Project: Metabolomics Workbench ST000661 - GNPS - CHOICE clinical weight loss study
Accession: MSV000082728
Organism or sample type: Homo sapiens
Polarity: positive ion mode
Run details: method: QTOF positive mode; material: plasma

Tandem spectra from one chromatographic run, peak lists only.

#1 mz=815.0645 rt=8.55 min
<815.064, 53>
<797.055, 74>
<755.018, 2>
<621.039, 98>
<603.029, 100>
<445.027, 2>
<427.010, 62>
<324.906, 6>
<232.987, 3>
<184.073, 4>

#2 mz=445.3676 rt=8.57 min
<445.373, 100>
<428.395, 15>
<428.372, 16>
<427.363, 4>
<427.013, 14>
<417.364, 13>
<389.305, 7>
<341.037, 5>
<341.017, 14>
<307.295, 13>
<289.293, 5>
<249.175, 1>
<204.119, 5>
<195.031, 3>
<185.118, 10>
<177.160, 1>
<165.091, 2>
<139.075, 2>
<135.115, 1>
<125.134, 3>
<111.083, 3>
<71.091, 3>

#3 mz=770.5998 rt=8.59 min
<770.592, 100>
<721.620, 4>
<710.548, 14>
<703.568, 3>
<693.607, 1>
<688.594, 1>
<685.638, 3>
<629.526, 1>
<607.573, 1>
<551.509, 6>
<525.404, 2>
<497.390, 15>
<341.206, 1>
<184.073, 7>

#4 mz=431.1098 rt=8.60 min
<431.109, 5>
<237.083, 100>
<195.036, 65>
<134.977, 4>
<116.968, 18>

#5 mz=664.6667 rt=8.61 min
<664.670, 100>
<647.533, 5>
<646.676, 4>
<646.638, 59>
<646.552, 6>
<629.552, 5>
<629.538, 23>
<629.510, 6>
<628.628, 17>
<608.388, 20>
<606.614, 10>
<552.359, 7>
<552.333, 6>
<552.310, 6>
<496.265, 12>
<384.351, 4>
<383.325, 9>
<280.287, 6>
<279.286, 14>
<278.284, 11>
<266.281, 3>
<59.065, 16>

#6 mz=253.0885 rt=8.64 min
<253.089, 7>
<195.036, 100>
<152.989, 3>
<134.979, 7>
<116.969, 84>
<114.953, 4>
<88.939, 3>
<59.065, 42>

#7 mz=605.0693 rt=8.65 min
<605.073, 14>
<587.054, 9>
<502.961, 3>
<412.033, 2>
<411.044, 72>
<217.018, 100>

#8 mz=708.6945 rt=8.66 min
<708.695, 100>
<691.504, 3>
<691.482, 38>
<684.627, 29>
<673.563, 13>
<477.331, 3>
<59.081, 11>
<59.065, 3>

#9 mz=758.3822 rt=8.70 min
<758.381, 100>
<740.473, 1>
<503.103, 2>
<429.084, 1>
<281.044, 1>
<184.072, 13>
<124.998, 1>

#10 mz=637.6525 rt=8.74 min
<619.618, 100>
<618.615, 4>
<601.609, 9>
<589.611, 5>
<283.286, 3>
<282.281, 3>
<265.271, 13>
<264.267, 14>
<251.256, 7>
<250.253, 8>

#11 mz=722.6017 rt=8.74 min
<722.609, 22>
<705.600, 4>
<705.497, 35>
<687.567, 6>
<680.562, 3>
<579.363, 10>
<369.350, 100>
<368.206, 6>
<337.240, 5>
<301.213, 7>
<287.276, 4>
<217.191, 2>
<161.134, 6>
<147.118, 3>
<135.121, 2>

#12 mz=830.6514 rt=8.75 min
<828.052, 7>
<796.543, 5>
<789.376, 6>
<771.495, 6>
<771.458, 8>
<770.584, 3>
<742.470, 17>
<726.542, 3>
<723.363, 8>
<686.427, 3>
<647.494, 10>
<566.445, 5>
<195.036, 55>
<184.099, 6>
<184.073, 100>
<124.998, 3>
<116.968, 6>

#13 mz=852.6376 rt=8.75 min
<852.634, 57>
<849.980, 6>
<793.633, 8>
<793.604, 14>
<658.609, 100>
<623.534, 9>
<621.489, 4>
<573.489, 4>
<524.460, 4>
<217.022, 11>
<184.073, 11>

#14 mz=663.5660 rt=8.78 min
<663.572, 100>
<645.667, 3>
<645.636, 35>
<645.561, 9>
<645.532, 2>
<643.598, 2>
<627.615, 1>
<607.412, 14>
<607.386, 40>
<551.323, 39>
<549.463, 3>
<495.266, 43>
<439.214, 24>
<383.143, 6>
<380.342, 3>
<369.348, 14>
<279.288, 1>
<278.287, 6>
<264.268, 2>
<263.255, 6>
<262.255, 5>
<250.253, 1>

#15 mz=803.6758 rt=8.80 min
<803.680, 100>
<785.669, 32>
<761.646, 2>
<761.621, 3>
<744.484, 4>
<743.664, 3>
<743.620, 38>
<743.477, 4>
<743.448, 3>
<725.621, 6>
<716.465, 4>
<701.569, 4>
<492.416, 1>
<491.342, 2>
<473.331, 8>
<461.316, 2>
<221.049, 9>
<195.038, 2>
<186.076, 1>
<185.076, 5>
<184.074, 12>
<179.000, 3>

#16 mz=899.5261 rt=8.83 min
<899.527, 100>
<839.445, 4>
<195.035, 58>
<116.970, 4>

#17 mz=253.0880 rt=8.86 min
<253.090, 7>
<195.037, 100>
<152.991, 4>
<134.979, 7>
<116.969, 81>
<114.953, 4>
<88.938, 3>
<59.064, 42>

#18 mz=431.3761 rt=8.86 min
<237.083, 100>
<195.036, 73>
<152.988, 2>
<134.977, 4>
<116.969, 27>

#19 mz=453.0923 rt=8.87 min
<453.093, 34>
<259.088, 6>
<259.063, 100>
<217.019, 32>
<116.968, 3>

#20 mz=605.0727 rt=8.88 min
<605.069, 14>
<587.052, 9>
<411.045, 89>
<217.018, 100>

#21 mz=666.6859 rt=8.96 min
<666.677, 100>
<656.647, 22>
<656.618, 6>
<648.650, 36>
<553.328, 3>
<384.348, 5>
<384.331, 5>
<369.366, 5>
<369.358, 11>
<369.347, 5>
<59.068, 3>
<59.062, 7>

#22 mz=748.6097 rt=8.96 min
<748.608, 100>
<730.610, 2>
<461.323, 2>
<432.367, 2>
<432.347, 7>
<308.292, 2>
<185.074, 1>
<184.077, 3>

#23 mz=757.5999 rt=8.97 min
<755.245, 15>
<716.469, 29>
<672.627, 100>
<552.510, 8>
<282.288, 6>
<282.274, 6>
<195.033, 2>
<184.072, 38>

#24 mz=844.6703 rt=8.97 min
<844.667, 77>
<827.703, 6>
<786.617, 4>
<786.582, 4>
<785.569, 4>
<784.587, 4>
<632.641, 8>
<195.036, 100>
<184.074, 9>
<134.981, 3>
<116.968, 7>

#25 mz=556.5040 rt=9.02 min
<556.507, 100>
<539.488, 12>
<429.367, 19>
<227.101, 6>
<225.252, 10>
<205.124, 4>
<165.090, 82>
<128.145, 27>

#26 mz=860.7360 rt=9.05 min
<860.729, 100>
<858.031, 2>
<853.769, 3>
<853.726, 13>
<843.718, 3>
<843.698, 5>
<825.696, 4>
<800.590, 3>
<716.519, 3>
<615.490, 3>
<601.520, 5>
<597.490, 4>
<589.483, 15>
<587.468, 6>
<575.504, 7>
<573.487, 11>
<565.486, 2>
<563.464, 21>
<561.452, 8>
<196.037, 3>
<195.035, 16>
<184.075, 10>

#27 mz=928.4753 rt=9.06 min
<928.476, 100>
<904.732, 8>
<901.460, 21>
<734.631, 10>
<184.077, 3>
<59.067, 3>

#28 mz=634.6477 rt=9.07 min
<634.646, 100>
<632.635, 2>
<616.638, 21>
<368.398, 5>
<284.312, 1>
<284.294, 2>
<266.284, 21>
<265.174, 1>

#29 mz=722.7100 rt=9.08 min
<722.712, 100>
<705.504, 2>
<664.671, 3>
<646.651, 6>
<628.625, 1>
<607.550, 1>
<561.522, 2>
<397.272, 1>
<369.346, 1>
<282.282, 3>
<59.074, 2>
<59.065, 17>

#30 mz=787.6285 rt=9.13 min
<785.083, 3>
<359.220, 80>
<358.216, 100>
<184.073, 18>
<166.094, 3>
<165.091, 13>

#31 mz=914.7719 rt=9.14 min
<914.772, 84>
<897.732, 4>
<879.740, 100>
<861.722, 7>
<615.504, 3>
<601.545, 2>
<601.515, 7>
<599.506, 5>
<597.486, 11>
<577.506, 7>
<576.501, 3>
<575.501, 4>
<523.451, 2>
<261.223, 2>

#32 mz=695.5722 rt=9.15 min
<695.576, 100>
<693.362, 1>
<580.604, 2>
<580.538, 30>
<579.525, 2>
<578.703, 1>
<471.354, 1>
<407.293, 1>
<369.350, 24>
<368.193, 2>
<327.244, 5>
<309.234, 2>
<245.226, 1>
<243.213, 1>
<217.191, 2>
<193.197, 1>
<189.165, 1>
<175.161, 1>
<161.134, 2>
<149.137, 1>
<147.115, 1>
<135.118, 1>

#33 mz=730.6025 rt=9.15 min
<730.601, 35>
<712.599, 2>
<695.580, 17>
<665.414, 11>
<411.312, 4>
<369.349, 100>
<327.222, 5>
<310.306, 3>
<287.269, 9>
<189.167, 5>
<184.079, 4>
<161.130, 4>
<147.115, 3>

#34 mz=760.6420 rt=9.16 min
<760.636, 80>
<758.211, 3>
<758.158, 9>
<743.615, 8>
<601.527, 16>
<575.511, 6>
<573.484, 9>
<549.489, 10>
<547.504, 2>
<547.477, 4>
<545.449, 4>
<522.360, 7>
<489.397, 12>
<487.378, 7>
<463.398, 7>
<463.376, 15>
<461.378, 6>
<185.077, 7>
<184.073, 100>

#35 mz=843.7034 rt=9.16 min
<843.707, 100>
<825.599, 3>
<615.515, 4>
<615.493, 2>
<589.483, 19>
<587.609, 2>
<587.475, 7>
<587.454, 14>
<561.448, 2>
<551.505, 1>
<549.485, 13>
<549.455, 1>
<295.231, 1>
<277.219, 9>
<195.033, 2>
<184.074, 7>

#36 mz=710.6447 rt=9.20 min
<577.513, 86>
<465.391, 33>
<437.361, 100>
<437.346, 14>
<411.375, 14>
<411.347, 87>
<369.350, 84>
<341.201, 6>
<71.091, 6>

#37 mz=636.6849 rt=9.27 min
<634.640, 3>
<618.652, 100>
<368.387, 23>
<286.311, 12>
<268.299, 70>

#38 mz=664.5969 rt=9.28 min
<664.590, 38>
<647.568, 34>
<629.532, 44>
<608.412, 9>
<608.390, 16>
<552.361, 6>
<552.326, 19>
<496.272, 4>
<495.264, 27>
<377.256, 7>
<369.350, 100>
<243.211, 4>
<147.118, 6>

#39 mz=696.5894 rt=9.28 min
<696.586, 65>
<661.613, 2>
<581.558, 4>
<581.533, 14>
<369.350, 100>
<311.226, 10>
<293.212, 8>
<293.195, 3>
<247.244, 3>
<243.211, 5>
<175.149, 2>
<161.131, 4>

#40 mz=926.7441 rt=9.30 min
<926.749, 100>
<909.808, 2>
<909.745, 3>
<908.826, 6>
<891.746, 5>
<891.699, 1>
<841.639, 3>
<615.518, 4>
<615.494, 12>
<613.480, 1>
<589.530, 1>
<381.308, 1>
<184.080, 1>
<184.071, 2>

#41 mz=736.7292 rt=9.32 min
<736.730, 53>
<719.581, 26>
<718.607, 16>
<701.573, 100>
<683.569, 10>
<577.519, 91>
<549.508, 7>
<549.483, 33>
<491.418, 3>
<491.398, 7>
<465.384, 11>
<463.372, 42>
<449.287, 3>
<439.371, 3>
<437.360, 35>
<433.254, 3>
<431.282, 27>
<370.362, 4>
<311.252, 3>
<194.991, 3>
<179.000, 10>
<59.062, 5>

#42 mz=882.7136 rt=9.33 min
<865.696, 44>
<864.757, 12>
<864.563, 11>
<847.709, 7>
<847.678, 10>
<688.561, 23>
<625.513, 7>
<623.499, 25>
<611.467, 10>
<604.526, 23>
<603.531, 11>
<601.523, 9>
<600.504, 37>
<599.502, 13>
<585.453, 9>
<577.523, 17>
<575.499, 32>
<573.484, 100>
<571.468, 90>
<547.479, 17>
<195.035, 36>
<184.077, 7>

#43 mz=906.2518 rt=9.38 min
<906.260, 100>
<889.245, 1>
<887.740, 3>
<881.765, 4>
<875.990, 1>
<793.027, 1>
<711.944, 1>
<603.534, 3>
<578.523, 1>
<577.513, 1>
<489.059, 1>
<429.089, 15>
<359.024, 1>
<355.070, 13>
<341.020, 6>
<311.234, 2>
<295.104, 2>
<281.050, 3>
<267.001, 6>
<221.085, 3>
<207.034, 2>
<147.067, 1>

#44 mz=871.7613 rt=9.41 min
<615.495, 100>
<589.481, 58>
<587.662, 2>
<587.470, 3>
<577.516, 88>
<277.216, 26>
<231.210, 2>
<195.035, 3>
<179.143, 9>

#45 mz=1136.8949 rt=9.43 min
<1136.902, 100>
<1106.817, 1>
<1106.672, 1>
<1076.780, 1>
<1076.717, 1>
<1059.772, 1>
<720.539, 1>
<703.513, 23>
<685.502, 1>
<557.379, 3>
<539.373, 1>
<527.478, 2>
<482.381, 2>
<423.275, 2>
<421.261, 2>
<417.375, 3>
<403.243, 1>
<385.232, 1>
<369.238, 1>
<349.267, 1>
<263.232, 1>
<195.036, 5>

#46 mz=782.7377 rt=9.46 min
<782.740, 100>
<780.102, 3>
<780.055, 7>
<747.633, 13>
<723.490, 7>
<723.455, 3>
<599.495, 15>
<551.507, 5>
<523.464, 3>
<502.499, 17>
<495.447, 4>
<264.268, 18>
<184.072, 84>

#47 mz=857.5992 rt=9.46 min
<857.600, 100>
<797.459, 10>
<792.582, 4>
<792.559, 4>
<774.527, 6>
<762.505, 15>
<217.019, 3>
<195.035, 95>
<116.968, 8>

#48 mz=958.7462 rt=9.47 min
<958.752, 100>
<941.710, 7>
<923.725, 5>
<671.511, 5>
<659.538, 1>
<649.517, 26>
<647.505, 32>
<645.536, 1>
<637.476, 3>
<625.528, 2>
<623.498, 2>
<621.513, 2>
<613.482, 3>
<605.544, 4>
<381.294, 1>
<361.276, 3>
<339.294, 1>
<337.267, 3>
<269.226, 1>
<161.133, 1>

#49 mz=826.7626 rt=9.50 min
<826.756, 100>
<819.645, 10>
<809.656, 7>
<808.766, 9>
<808.742, 19>
<808.585, 37>
<768.573, 4>
<744.636, 4>
<625.518, 13>
<571.467, 5>
<555.444, 4>
<546.530, 4>
<535.470, 5>
<527.412, 3>
<522.522, 23>
<507.440, 4>
<505.433, 5>
<505.411, 5>
<504.518, 5>
<264.265, 4>
<262.255, 4>
<184.073, 14>

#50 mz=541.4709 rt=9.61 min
<541.468, 100>
<481.188, 15>
<225.166, 14>
<195.116, 3>
<121.098, 8>
<117.072, 5>
<81.073, 2>

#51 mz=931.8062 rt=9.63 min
<931.797, 100>
<846.704, 1>
<846.666, 2>
<846.642, 1>
<665.425, 4>
<649.538, 2>
<649.500, 1>
<632.494, 1>
<605.551, 1>
<605.535, 1>
<603.532, 4>
<601.529, 6>
<599.525, 4>
<599.495, 4>
<575.503, 3>
<337.277, 1>
<311.237, 1>
<59.076, 1>
<59.066, 4>

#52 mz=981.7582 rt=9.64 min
<981.769, 100>
<964.722, 20>
<946.780, 3>
<923.700, 4>
<921.680, 13>
<899.785, 2>
<899.711, 3>
<896.720, 2>
<896.679, 10>
<896.643, 2>
<787.629, 14>
<787.592, 14>
<786.613, 7>
<504.116, 5>
<430.096, 2>
<429.366, 5>
<429.102, 3>
<429.082, 2>
<291.238, 2>
<195.039, 2>
<184.072, 2>
<59.063, 3>

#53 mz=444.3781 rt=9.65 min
<444.379, 100>
<427.376, 13>
<250.141, 7>
<165.093, 5>
<121.101, 9>

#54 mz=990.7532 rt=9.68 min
<990.747, 100>
<973.741, 2>
<955.726, 1>
<955.615, 2>
<955.586, 3>
<930.617, 1>
<925.580, 1>
<921.682, 3>
<909.532, 3>
<909.503, 2>
<908.533, 2>
<823.480, 1>
<796.642, 15>
<796.587, 1>
<795.641, 3>
<695.503, 2>
<691.520, 1>
<671.498, 2>
<669.477, 3>
<645.487, 9>
<385.276, 2>
<217.020, 1>

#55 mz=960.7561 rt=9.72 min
<957.725, 4>
<943.798, 14>
<943.763, 22>
<943.729, 13>
<925.824, 6>
<925.780, 27>
<925.715, 4>
<921.685, 54>
<900.751, 11>
<900.499, 4>
<858.706, 10>
<823.464, 5>
<766.663, 6>
<673.516, 11>
<651.519, 8>
<649.518, 100>
<647.491, 20>
<625.518, 7>
<623.504, 10>
<615.497, 15>
<601.517, 24>
<339.296, 5>

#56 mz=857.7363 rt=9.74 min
<847.675, 100>
<840.725, 5>
<840.655, 5>
<827.656, 8>
<797.464, 3>
<792.547, 24>
<774.529, 7>
<762.519, 10>
<762.488, 10>
<602.514, 10>
<601.536, 3>
<601.505, 5>
<591.407, 6>
<569.435, 7>
<567.435, 11>
<562.497, 6>
<560.490, 4>
<550.496, 4>
<547.478, 5>
<195.035, 21>
<184.073, 3>
<59.065, 13>

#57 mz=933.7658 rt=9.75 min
<933.758, 100>
<930.803, 1>
<930.779, 1>
<930.731, 1>
<917.749, 1>
<917.716, 6>
<916.723, 1>
<879.763, 1>
<848.721, 1>
<848.674, 12>
<650.524, 1>
<630.522, 1>
<626.526, 1>
<59.065, 7>

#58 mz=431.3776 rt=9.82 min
<431.379, 14>
<237.083, 100>
<195.036, 73>
<165.091, 2>
<134.977, 4>
<116.968, 26>

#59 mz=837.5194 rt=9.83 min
<837.517, 100>
<819.033, 1>
<778.610, 1>
<654.611, 2>
<575.497, 14>
<549.496, 10>
<549.472, 1>
<547.483, 5>
<547.466, 14>
<521.477, 5>
<521.453, 19>
<519.447, 2>
<519.436, 2>
<495.435, 17>
<493.447, 2>
<493.422, 9>
<463.497, 2>
<463.486, 4>
<340.016, 2>
<285.244, 1>
<219.236, 1>
<184.078, 1>

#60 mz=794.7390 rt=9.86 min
<777.683, 16>
<579.524, 42>
<578.520, 26>
<577.510, 82>
<576.509, 46>
<575.495, 12>
<551.492, 26>
<550.488, 17>
<549.478, 100>
<548.474, 82>
<547.470, 17>
<523.463, 54>
<522.458, 50>
<521.448, 95>
<520.442, 80>
<519.438, 25>
<497.446, 86>
<496.473, 12>
<496.443, 92>
<495.436, 75>
<494.428, 41>
<493.427, 16>
